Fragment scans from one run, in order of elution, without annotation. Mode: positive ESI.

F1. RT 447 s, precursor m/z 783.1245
86.0973 [3] 146.9831 [3] 184.0746 [100] 185.0752 [10] 236.2357 [16] 237.2416 [7] 264.2700 [5] 579.5392 [7]
584.5892 [7] 585.5886 [6] 599.5020 [4] 600.5543 [19] 602.5889 [12] 603.6047 [4] 641.5840 [14] 641.6287 [5]
642.5806 [3] 723.4911 [4] 723.5302 [4] 723.5513 [4] 724.4743 [4] 724.5366 [21] 724.5808 [9] 764.6218 [8]
764.6533 [20] 765.6432 [32] 780.0595 [5] 780.5286 [4]

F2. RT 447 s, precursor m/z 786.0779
125.0002 [2] 184.0743 [100] 185.0767 [3] 767.6455 [3]

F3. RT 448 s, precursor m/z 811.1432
125.0000 [2] 184.0742 [100] 627.5358 [4] 628.5347 [3] 751.5242 [5] 752.5294 [6] 788.6197 [3] 793.6572 [5]
809.0588 [3]

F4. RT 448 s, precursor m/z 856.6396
184.0739 [18] 796.6315 [4] 797.6205 [3] 798.6364 [100] 856.6440 [93]

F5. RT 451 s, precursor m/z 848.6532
184.0738 [16] 789.6153 [2] 790.6221 [11] 845.9302 [1] 848.6502 [100]

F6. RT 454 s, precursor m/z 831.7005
184.0738 [36] 773.6506 [85] 831.6901 [100]

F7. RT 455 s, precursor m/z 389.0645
116.9688 [28] 134.9789 [4] 152.9895 [2] 195.0367 [100] 371.0550 [20] 389.0669 [6]

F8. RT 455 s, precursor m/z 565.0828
116.9693 [3] 195.0366 [25] 268.9507 [2] 310.9940 [3] 329.0073 [10] 353.0453 [3] 371.0550 [100] 565.0840 [8]

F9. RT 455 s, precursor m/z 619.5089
241.0942 [2] 243.0992 [1] 269.1470 [1] 283.2600 [1] 297.1479 [15] 299.1594 [1] 353.2088 [1] 395.2653 [2]
413.3442 [2] 497.0790 [1] 507.3820 [2] 547.3954 [1] 562.4540 [1] 563.4459 [22] 563.5021 [1] 601.5695 [1]
617.5155 [1] 617.5679 [1] 619.5105 [100]

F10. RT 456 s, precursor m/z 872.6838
184.0742 [12] 814.6320 [100]

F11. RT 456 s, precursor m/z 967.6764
184.0739 [14] 772.6293 [2] 773.6495 [100] 967.6812 [26]

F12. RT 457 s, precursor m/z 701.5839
59.0624 [21] 184.0699 [7] 184.0849 [8] 195.0324 [5] 237.2267 [4] 311.2600 [5] 313.2589 [10] 339.2936 [10]
383.3232 [1] 429.3626 [14] 429.3907 [6] 430.3985 [3] 488.4441 [3] 575.5162 [10] 581.5560 [9] 603.4895 [2]
603.5284 [7] 684.5154 [7] 701.5917 [100]

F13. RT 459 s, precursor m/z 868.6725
184.0735 [11] 809.5589 [2] 810.6012 [100]

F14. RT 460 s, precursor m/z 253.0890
59.0632 [44] 88.9374 [3] 114.9521 [2] 116.9686 [74] 134.9792 [6] 152.9881 [2] 195.0362 [100] 253.0882 [10]

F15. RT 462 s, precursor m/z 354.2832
55.0574 [2] 59.0511 [9] 87.0435 [7] 101.0980 [1] 103.0759 [42] 119.0737 [2] 146.8731 [3] 163.1273 [5]
175.1347 [28] 175.1593 [4] 195.0374 [4] 196.0429 [1] 232.9930 [5] 233.9828 [6] 234.9885 [4] 273.2681 [4]
294.0019 [12] 319.2658 [9] 337.2605 [5] 354.2848 [100]

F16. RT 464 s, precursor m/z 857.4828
116.9681 [3] 184.0718 [17] 195.0353 [55] 799.6589 [100] 857.4747 [99]

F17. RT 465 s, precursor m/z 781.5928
184.0732 [4] 185.0745 [1] 294.3281 [2] 295.3170 [1] 295.3367 [1] 307.2970 [2] 308.2971 [1] 389.3065 [13]
389.3317 [1] 390.3110 [12] 392.2921 [3] 393.2686 [1] 393.2871 [1] 393.3031 [2] 393.3260 [1] 512.3086 [1]
513.3328 [1] 576.5024 [1] 598.4944 [1] 598.5186 [1] 598.5534 [2] 640.5648 [8] 722.4554 [1] 722.5433 [3]
723.5935 [3] 763.5601 [1] 763.6008 [2] 781.5814 [100]

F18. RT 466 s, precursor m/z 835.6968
652.5997 [55] 776.5919 [100] 833.0086 [2]

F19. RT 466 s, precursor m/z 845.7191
184.0739 [20] 787.6661 [100] 845.7218 [14]

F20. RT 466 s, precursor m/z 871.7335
184.0739 [19] 813.6821 [100] 871.7382 [13]

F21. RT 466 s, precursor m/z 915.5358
59.0634 [4] 184.0734 [7] 195.0356 [13] 253.0880 [32] 558.3279 [3] 719.2153 [3] 721.5063 [100] 788.6636 [3]
795.6622 [5] 813.6356 [3] 813.6799 [5] 813.7048 [5] 818.1687 [3] 833.6439 [2] 835.6391 [2] 835.6785 [2]
836.6636 [4] 853.6143 [8] 857.5001 [4] 857.6719 [5]

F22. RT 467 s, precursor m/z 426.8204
86.0956 [1] 104.1075 [1] 104.9978 [1] 118.9256 [3] 162.9460 [20] 180.9536 [2] 180.9671 [2] 184.0708 [1]
222.0188 [4] 223.0307 [3] 232.9994 [2] 235.1316 [2] 240.0250 [1] 247.2426 [2] 262.9737 [2] 264.2697 [18]
265.2657 [4] 285.6871 [5] 294.1943 [3] 324.3054 [1] 345.0011 [1] 347.2198 [1] 404.3228 [3] 404.3397 [3]
417.3132 [9] 417.8198 [16] 422.8035 [2] 426.8229 [100]

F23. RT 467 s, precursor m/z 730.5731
294.3141 [2] 307.2975 [3] 339.2875 [50] 341.3163 [2] 392.2923 [24] 462.2957 [3] 466.3268 [1] 589.5523 [14]
712.5611 [3] 730.5715 [100]

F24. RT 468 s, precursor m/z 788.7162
86.0979 [2] 125.0007 [6] 184.0739 [100] 185.0764 [35] 770.6593 [14] 786.1409 [9]

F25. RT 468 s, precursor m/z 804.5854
184.0736 [6] 186.0727 [1] 335.3281 [1] 385.2753 [25] 420.3215 [14] 508.2826 [2] 508.3051 [1] 621.4737 [2]
641.5694 [1] 663.5705 [6] 663.5990 [2] 745.4796 [1] 745.5369 [1] 746.5402 [1] 746.6050 [10] 761.5762 [2]
787.6475 [1] 787.6719 [1] 793.6612 [1] 794.6140 [1] 794.6657 [2] 799.6557 [1] 799.6945 [1] 802.0150 [1]
804.5787 [100]

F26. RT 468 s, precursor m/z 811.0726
184.0739 [20] 587.5953 [2] 626.5853 [19] 627.5828 [67] 628.5868 [5] 750.5801 [19] 751.5792 [100] 752.5756 [14]
787.6592 [2]

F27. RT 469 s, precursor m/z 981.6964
184.0737 [15] 787.6685 [100] 981.6926 [25]

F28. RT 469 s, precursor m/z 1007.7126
184.0736 [13] 813.6837 [100] 1007.7126 [22]

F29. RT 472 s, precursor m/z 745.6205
184.0735 [6] 236.2358 [2] 264.2685 [3] 364.3535 [2] 586.5912 [26] 604.6005 [77] 684.5676 [3] 727.6104 [12]
745.6128 [100]

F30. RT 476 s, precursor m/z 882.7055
184.0733 [10] 824.6507 [100] 882.7002 [24]

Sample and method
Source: Homo sapiens
Time: about 3 weeks, before tenth ECT
Material: blood plasma
Clinical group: treatment-resistant depression
Treatment: electroconvulsive therapy
Method: QTOF positive mode
Study: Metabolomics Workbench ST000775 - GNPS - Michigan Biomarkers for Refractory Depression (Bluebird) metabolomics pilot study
